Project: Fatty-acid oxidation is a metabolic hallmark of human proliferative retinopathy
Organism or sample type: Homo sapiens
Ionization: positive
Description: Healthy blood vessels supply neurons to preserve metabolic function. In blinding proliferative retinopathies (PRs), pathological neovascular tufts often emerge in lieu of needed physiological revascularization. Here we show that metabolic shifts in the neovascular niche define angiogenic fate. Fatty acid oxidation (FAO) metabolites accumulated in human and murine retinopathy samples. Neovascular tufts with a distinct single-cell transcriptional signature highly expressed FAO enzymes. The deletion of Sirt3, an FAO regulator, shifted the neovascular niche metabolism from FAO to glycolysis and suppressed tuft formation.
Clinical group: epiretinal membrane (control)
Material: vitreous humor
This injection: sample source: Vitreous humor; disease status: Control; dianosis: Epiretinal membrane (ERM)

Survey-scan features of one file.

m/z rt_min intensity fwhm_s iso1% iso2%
287.141 4.67 1.4e5 3 - -
86.032 4.67 1.2e5 14 - -
171.076 4.67 1.0e5 9 - -
75.100 4.67 9.7e4 19 - -
109.028 4.68 5.9e5 10 - -
402.106 4.68 4.0e5 6 - -
204.087 4.68 3.9e5 8 - -
408.062 4.68 3.3e5 8 - -
354.052 4.68 2.6e5 6 - -
229.881 4.68 2.4e5 2 - -
246.908 4.68 2.4e5 2 - -
282.993 4.68 2.2e5 9 - -
186.076 4.68 2.2e5 10 - -
227.884 4.68 1.9e5 2 - -
244.911 4.68 1.7e5 2 - -
336.041 4.68 1.5e5 9 - -
248.905 4.68 1.5e5 2 - -
246.043 4.68 1.3e5 5 - -
420.117 4.68 1.1e5 4 - -
123.080 4.68 9.9e4 37 - -
214.027 4.68 9.3e4 3 - -
166.123 4.68 9.1e4 2 - -
205.016 4.69 1.2e6 5 - -
162.076 4.69 1.2e6 8 - -
144.982 4.69 1.2e6 4 - -
223.027 4.69 1.0e6 4 - -
258.064 4.69 7.5e5 5 - -
163.006 4.69 3.4e5 3 - -
120.995 4.69 3.3e5 6 - -
128.018 4.69 3.1e5 2 - -
330.085 4.69 2.9e5 2 - -
344.228 4.69 2.6e5 3 19 -
214.038 4.69 2.3e5 2 - -
175.006 4.69 2.1e5 9 - -
492.138 4.69 2.1e5 2 - -
240.053 4.69 2.0e5 3 - -
215.083 4.69 2.0e5 2 - -
277.038 4.69 1.9e5 6 - -
388.254 4.69 1.9e5 3 - -
226.038 4.69 1.9e5 3 - -
318.118 4.69 1.8e5 3 - -
327.201 4.69 1.7e5 3 - -
169.050 4.69 1.7e5 20 - -
187.006 4.69 1.6e5 7 - -
281.030 4.69 1.6e5 5 - -
266.116 4.69 1.5e5 9 - -
159.011 4.69 1.4e5 5 - -
147.011 4.69 1.3e5 3 - -
386.146 4.69 1.3e5 4 - -
231.878 4.69 1.2e5 2 - -
190.014 4.69 1.2e5 3 - -
187.060 4.69 1.2e5 21 - -
126.055 4.69 1.1e5 13 - -
264.053 4.69 1.0e5 4 - -
436.094 4.69 8.7e4 2 - -
220.025 4.69 7.6e4 2 - -
223.988 4.70 1.1e6 44 7 -
149.071 4.70 4.6e5 3 - -
182.067 4.70 4.2e5 5 - -
116.071 4.70 4.0e5 7 - -
182.962 4.70 2.9e5 64 - -
311.968 4.70 2.1e5 3 - -
288.172 4.70 1.4e5 2 - -
87.044 4.70 1.2e5 70 - -
224.988 4.70 1.2e5 29 - -
282.279 4.70 1.1e5 10 - -
123.044 4.70 8.0e4 25 - -
213.960 4.70 7.7e4 3 - -
354.944 4.71 2.6e5 2 - -
306.991 4.71 2.2e5 7 - -
356.941 4.71 2.0e5 3 - -
211.997 4.71 1.0e5 3 - -
308.988 4.71 8.1e4 3 - -
376.163 4.72 4.0e5 3 18 -
310.176 4.72 3.3e5 3 - -
304.129 4.72 1.4e5 6 - -
688.520 4.72 1.1e5 8 - -
233.063 4.72 1.1e5 4 - -
361.897 4.72 9.9e4 5 - -
359.900 4.72 8.8e4 6 - -
127.075 4.72 8.0e4 6 - -
674.505 4.72 1.2e5 5 47 -
362.254 4.72 8.0e4 4 - -
287.100 4.73 2.3e5 5 18 -
766.531 4.73 1.2e5 5 57 -
77.039 4.73 1.1e5 3 - -
142.996 4.73 9.8e4 42 - -
323.923 4.73 8.6e4 9 - -
234.134 4.73 7.7e4 9 - -
149.071 4.74 6.2e5 4 9 -
212.074 4.74 3.6e5 140 - -
243.134 4.74 3.3e5 12 11 -
183.042 4.74 2.7e5 6 - -
353.087 4.74 1.5e5 4 - -
161.096 4.74 1.4e5 80 - -
173.081 4.74 1.1e5 67 - -
282.120 4.74 1.1e5 6 - -
432.280 4.76 8.8e4 6 - -
217.107 4.77 6.1e5 39 - -
170.027 4.77 1.4e5 112 - -
182.081 4.78 2.0e5 7 - -
660.489 4.78 1.8e5 4 36 -
154.123 4.78 1.7e5 28 - -
98.984 4.78 1.4e5 4 - -
164.071 4.78 1.3e5 6 - -
214.155 4.79 3.6e5 16 - -
432.033 4.79 1.2e5 11 - -
77.039 4.79 1.1e5 5 - -
203.047 4.79 8.2e4 8 - -
372.114 4.79 3.6e5 3 - -
168.077 4.80 7.4e4 8 - -
195.102 4.81 2.3e5 44 - -
255.097 4.81 9.6e4 7 - -
155.974 4.81 9.2e4 9 - -
259.165 4.81 8.0e4 7 - -
281.030 4.82 2.1e5 9 - -
228.069 4.82 1.8e5 232 - -
377.069 4.82 1.8e5 4 - -
221.063 4.82 1.7e5 10 - -
114.066 4.82 9.5e4 3 - -
172.133 4.82 9.5e4 38 - -
746.562 4.82 7.3e4 24 - -
95.049 4.82 7.3e4 45 - -
214.085 4.83 2.4e5 13 - -
201.160 4.83 9.6e4 5 - -
197.129 4.83 7.7e4 15 - -
244.079 4.84 6.2e5 10 - -
383.116 4.84 3.2e5 8 13 -
229.988 4.84 2.9e5 14 - -
215.089 4.84 2.1e5 90 - -
178.991 4.84 9.5e4 19 - -
156.042 4.84 9.4e4 9 - -
140.068 4.84 8.8e4 10 - -
219.027 4.84 7.9e4 12 - -
151.061 4.85 1.1e6 4 - -
627.535 4.85 2.6e5 4 48 -
199.101 4.85 1.7e5 10 - -
283.104 4.85 1.3e5 6 - -
200.044 4.85 1.2e5 6 - -
153.127 4.85 8.1e4 51 - -
365.105 4.86 3.2e5 16 14 -
125.964 4.86 1.2e5 12 - -
79.021 4.86 6.4e5 3 - -
275.993 4.86 4.6e5 13 - -
410.051 4.86 3.1e5 9 16 -
165.983 4.86 2.8e5 12 - -
133.086 4.86 1.7e5 11 - -
290.009 4.86 1.5e5 9 - -
167.070 4.86 1.0e5 31 - -
214.095 4.87 2.5e5 36 - -
391.102 4.87 2.0e5 12 - -
437.193 4.87 1.2e5 13 - -
294.003 4.87 1.0e5 12 - -
317.020 4.87 1.0e5 13 - -
256.175 4.88 1.8e5 8 - -
216.096 4.88 1.7e5 97 - -
203.057 4.88 9.1e4 6 - -
732.547 4.88 8.4e4 7 - -
257.113 4.88 8.2e4 7 - -
281.113 4.89 2.2e5 7 17 -
223.081 4.89 1.5e5 15 - -
261.131 4.89 9.7e4 7 - -
177.112 4.89 7.5e4 9 - -
114.091 4.90 7.0e5 5 - -
160.097 4.90 5.0e5 6 9 -
138.043 4.90 4.7e5 5 - -
324.080 4.90 1.1e5 6 - -
79.021 4.91 8.5e5 5 - -
123.092 4.91 7.2e5 18 - -
269.088 4.91 4.1e5 6 13 -
142.086 4.91 1.4e5 6 - -
146.980 4.92 8.2e5 15 - -
303.095 4.92 8.3e4 6 - -
175.002 4.92 7.9e4 5 - -
182.104 4.93 1.0e5 4 - -
77.039 4.93 9.7e4 7 - -
121.065 4.93 9.4e4 35 - -
259.104 4.93 3.8e5 5 13 -
307.044 4.93 2.1e5 5 - -
133.101 4.93 1.5e5 6 - -
307.026 4.93 1.0e5 4 - -
718.531 4.93 8.2e4 4 - -
258.059 4.93 7.5e4 10 - -
277.089 4.94 2.1e5 7 - -
127.061 4.94 1.5e5 6 - -
216.094 4.94 1.2e5 60 - -
233.063 4.95 3.3e5 5 - -
261.095 4.95 1.2e5 4 - -
199.108 4.96 5.8e5 5 11 -
160.023 4.96 3.2e5 88 - -
120.066 4.96 9.3e4 10 - -
281.086 4.98 1.7e5 5 - -
217.107 4.99 6.4e5 86 - -
466.176 4.99 1.9e5 3 15 -
185.092 4.99 1.7e5 6 - -
704.515 4.99 1.2e5 5 35 -
175.058 4.99 1.1e5 4 - -
449.149 5.00 4.1e5 3 19 -
214.085 5.00 2.0e5 9 - -
333.031 5.00 1.1e5 5 - -
187.058 5.00 1.0e5 10 - -
173.081 5.00 1.0e5 6 - -
114.091 5.00 7.8e5 14 - -
181.988 5.01 1.8e5 6 - -
140.962 5.01 1.1e5 6 - -
146.980 5.04 8.7e5 6 - -
213.124 5.04 2.9e5 6 - -
377.153 5.04 7.6e4 7 - -
98.512 5.05 1.2e6 4 - -
172.956 5.05 1.1e6 3 - -
154.050 5.05 3.9e5 2 - -
174.953 5.05 3.2e5 3 - -
131.930 5.05 3.0e5 3 - -
89.507 5.05 2.1e5 4 - -
265.118 5.05 2.0e5 2 - -
111.020 5.05 1.8e5 4 - -
213.983 5.05 1.6e5 3 - -
203.931 5.05 1.6e5 4 - -
198.097 5.05 1.5e5 2 - -
130.050 5.05 1.3e5 2 - -
145.050 5.05 1.3e5 2 - -
110.522 5.05 9.6e4 3 - -
109.522 5.05 9.6e4 4 - -
174.957 5.05 9.1e4 2 - -
99.512 5.05 8.4e4 4 - -
313.085 5.06 1.8e5 5 - -
150.055 5.06 8.8e4 15 - -
301.139 5.06 7.3e4 6 - -
136.039 5.07 1.3e6 2 - -
146.980 5.07 9.2e5 6 - -
268.104 5.07 6.1e5 6 11 -
137.107 5.07 7.9e4 25 - -
214.095 5.08 2.6e5 38 - -
173.081 5.08 9.7e4 5 - -
77.039 5.08 9.2e4 8 - -
168.066 5.08 9.2e4 16 - -
177.066 5.09 2.1e5 5 - -
189.073 5.10 1.0e5 13 - -
227.150 5.10 7.7e4 4 - -
436.309 5.11 1.2e5 5 53 -
298.115 5.13 1.2e5 6 - -
451.165 5.14 1.1e6 3 16 -
496.223 5.14 1.9e5 4 24 -
395.102 5.14 1.2e5 4 - -
473.147 5.14 1.1e5 4 - -
273.048 5.14 1.0e5 7 - -
203.931 5.14 1.5e5 5 - -
257.074 5.15 7.5e5 7 - -
214.084 5.15 2.0e5 16 - -
166.072 5.15 1.1e5 6 - -
320.097 5.15 7.8e4 6 - -
77.039 5.16 8.2e4 2 - -
109.032 5.17 2.7e5 5 - -
123.080 5.18 8.1e4 26 - -
433.332 5.19 9.3e4 5 43 -
110.522 5.19 8.7e4 3 - -
227.175 5.20 6.7e5 5 14 -
233.063 5.20 4.1e5 9 - -
247.079 5.20 8.5e4 7 - -
364.122 5.20 1.6e5 3 - -
483.377 5.21 1.0e5 4 45 -
116.071 5.22 4.1e5 5 5 -
180.990 5.22 1.9e5 11 - -
111.020 5.22 1.7e5 6 - -
224.012 5.22 1.1e5 12 - -
426.324 5.22 8.5e4 16 - -
139.963 5.23 1.3e5 6 - -
159.969 5.24 2.4e5 10 - -
271.092 5.24 2.4e5 5 - -
101.060 5.24 1.7e5 83 - -
186.981 5.24 1.0e5 6 - -
143.959 5.24 8.8e4 6 - -
138.995 5.25 4.7e5 6 - -
214.085 5.27 2.0e5 15 - -
419.316 5.27 1.4e5 6 40 -
328.915 5.27 7.5e4 10 - -
300.202 5.28 1.3e6 6 12 -
184.986 5.28 2.3e5 12 - -
97.969 5.28 1.3e5 6 - -
167.079 5.28 1.1e5 5 - -
287.889 5.28 9.9e4 5 - -
77.039 5.28 8.5e4 5 - -
257.113 5.29 5.7e5 5 11 -
145.097 5.29 2.9e5 5 - -
111.044 5.29 2.2e5 6 - -
190.050 5.29 7.6e4 5 - -
128.071 5.30 5.9e5 5 - -
166.072 5.30 4.2e5 5 - -
496.222 5.30 2.4e5 4 19 -
473.146 5.30 1.7e5 4 22 -
458.322 5.30 1.5e5 3 47 -
188.054 5.30 1.1e5 4 - -
237.054 5.31 1.1e5 4 - -
125.071 5.31 8.5e4 29 - -
172.956 5.33 1.1e6 2 - -
113.964 5.33 5.8e5 2 - -
131.930 5.33 3.7e5 2 - -
154.990 5.33 3.4e5 2 - -
174.953 5.33 3.2e5 2 - -
111.020 5.33 1.8e5 2 - -
89.507 5.33 1.7e5 2 - -
139.988 5.33 1.7e5 3 - -
287.889 5.33 1.1e5 3 - -
110.521 5.33 1.1e5 3 - -
318.887 5.33 8.9e4 4 - -
412.309 5.33 7.3e4 4 - -
100.112 5.34 3.0e5 14 - -
199.083 5.34 9.7e4 5 - -
178.090 5.34 9.0e4 4 - -
215.095 5.34 7.5e4 6 - -
114.091 5.35 8.8e5 44 - -
181.072 5.35 1.2e5 6 - -
172.956 5.36 1.1e6 2 - -
174.953 5.36 4.0e5 2 - -
131.930 5.36 3.5e5 2 - -
455.345 5.36 1.0e5 4 49 -
214.084 5.37 2.0e5 13 - -
77.039 5.37 7.5e4 4 - -
214.085 5.38 1.8e5 5 - -
405.301 5.38 1.2e5 4 60 -
245.074 5.38 8.6e4 9 - -
396.787 5.38 8.5e4 4 - -
550.628 5.39 1.1e6 4 35 10
173.081 5.39 1.1e5 6 - -
505.389 5.39 1.0e5 4 70 -
139.042 5.39 9.4e4 6 - -
133.032 5.39 7.8e4 5 - -
100.112 5.40 9.0e5 3 7 -
210.168 5.40 3.5e5 3 - -
265.131 5.40 2.9e5 5 15 -
272.233 5.40 2.4e5 5 - -
215.087 5.40 9.0e4 55 - -
226.785 5.40 7.9e4 4 - -
776.558 5.40 7.7e4 5 - -
228.847 5.40 7.6e4 2 - -
181.053 5.41 1.2e6 6 9 4
172.956 5.41 7.4e5 2 - -
98.512 5.41 7.0e5 3 - -
522.597 5.41 3.2e5 5 34 -
163.042 5.41 3.1e5 5 - -
131.930 5.41 2.8e5 2 - -
453.343 5.41 2.7e5 4 33 -
227.564 5.41 2.6e5 4 16 -
226.789 5.41 1.5e5 4 - -
89.507 5.41 1.4e5 2 - -
300.264 5.41 1.0e5 4 - -
225.521 5.41 8.0e4 3 - -
228.172 5.41 1.2e6 5 13 -
475.325 5.41 3.9e5 4 32 -
448.337 5.41 8.9e4 26 - -
470.350 5.41 8.2e4 10 - -
203.035 5.42 5.7e5 6 - -
312.130 5.42 2.1e5 5 - -
752.559 5.42 1.8e5 4 44 -
334.112 5.42 1.6e5 4 - -
494.566 5.42 9.5e4 5 50 -
180.088 5.43 8.8e4 3 - -
110.020 5.44 1.2e6 5 - -
203.053 5.44 2.3e5 2 - -
748.527 5.44 1.0e5 3 61 -
72.044 5.44 8.6e4 3 - -
750.543 5.44 7.9e4 7 - -
77.038 5.44 7.9e4 2 - -
155.054 5.45 5.4e5 5 - -
724.527 5.45 9.1e4 3 - -
205.063 5.45 8.2e4 5 - -
491.374 5.45 8.1e4 8 61 -
205.072 5.45 8.1e4 7 - -
127.075 5.45 7.7e4 4 - -
441.330 5.46 1.6e5 4 53 -
112.051 5.46 1.2e5 4 - -
205.063 5.46 8.4e4 2 - -
272.982 5.46 8.2e4 7 - -
113.964 5.47 1.2e6 2 - -
138.995 5.47 1.1e6 3 - -
154.990 5.47 8.6e5 2 - -
159.969 5.47 6.5e5 2 - -
89.507 5.47 6.5e5 2 - -
287.889 5.47 6.5e5 3 - -
111.020 5.47 5.3e5 3 - -
174.953 5.47 5.3e5 2 - -
180.990 5.47 5.2e5 2 - -
131.930 5.47 4.7e5 3 - -
139.988 5.47 4.0e5 2 - -
97.969 5.47 3.8e5 3 - -
328.915 5.47 3.6e5 4 - -
203.931 5.47 3.1e5 5 - -
139.963 5.47 2.9e5 3 - -
186.981 5.47 2.7e5 3 - -
110.522 5.47 2.6e5 2 - -
213.960 5.47 2.6e5 4 - -
318.887 5.47 2.5e5 4 - -
213.983 5.47 2.2e5 7 - -
109.022 5.47 2.1e5 3 - -
205.928 5.47 2.1e5 6 - -
181.988 5.47 2.0e5 5 - -
140.996 5.47 2.0e5 4 - -
183.986 5.47 1.6e5 3 - -
140.962 5.47 1.6e5 3 - -
99.512 5.47 1.4e5 4 - -
